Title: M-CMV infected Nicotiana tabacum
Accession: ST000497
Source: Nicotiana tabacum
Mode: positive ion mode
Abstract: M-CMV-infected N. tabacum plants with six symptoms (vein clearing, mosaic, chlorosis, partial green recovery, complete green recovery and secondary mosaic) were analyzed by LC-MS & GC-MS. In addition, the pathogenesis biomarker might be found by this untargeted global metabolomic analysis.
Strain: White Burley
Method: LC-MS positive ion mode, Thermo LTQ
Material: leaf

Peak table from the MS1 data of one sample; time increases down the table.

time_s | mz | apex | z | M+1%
313 | 349.3 | 1.8e4 | - | -
313 | 261.2 | 1.5e4 | - | -
313 | 901.2 | 1.4e4 | - | -
314 | 591.5 | 6.9e4 | 1 | 40
314 | 727.2 | 6.5e4 | 1 | 33
314 | 344.4 | 4.7e4 | - | -
314 | 229.2 | 3.1e4 | - | -
314 | 739.2 | 2.1e4 | - | -
314 | 855.3 | 2.1e4 | - | -
314 | 982.4 | 2.0e4 | - | -
314 | 381.4 | 1.6e4 | - | -
314 | 717.5 | 1.5e4 | - | -
314 | 931.2 | 1.3e4 | - | -
314 | 379.2 | 3.8e4 | - | -
314 | 645.7 | 2.7e4 | - | -
314 | 886.0 | 2.7e4 | - | -
314 | 263.3 | 1.5e4 | - | -
314 | 330.3 | 7.3e4 | - | -
314 | 667.4 | 6.6e4 | - | -
314 | 397.2 | 6.5e4 | 1 | 43
314 | 644.8 | 3.7e4 | - | -
314 | 321.3 | 3.4e4 | - | -
314 | 853.4 | 3.4e4 | - | -
314 | 336.4 | 3.1e4 | - | -
314 | 342.3 | 2.6e4 | - | -
314 | 833.6 | 2.6e4 | 1 | 58
314 | 624.6 | 2.5e4 | - | -
314 | 621.6 | 2.1e4 | - | -
314 | 738.8 | 1.7e4 | - | -
314 | 390.5 | 1.6e4 | - | -
314 | 989.5 | 1.5e4 | - | -
314 | 828.1 | 1.4e4 | - | -
314 | 458.5 | 1.4e4 | - | -
315 | 335.4 | 3.7e4 | - | -
315 | 913.7 | 3.7e4 | - | -
315 | 383.4 | 2.6e4 | - | -
315 | 879.3 | 2.5e4 | - | -
315 | 994.3 | 1.9e4 | - | -
315 | 692.3 | 1.6e4 | - | -
315 | 875.9 | 1.5e4 | - | -
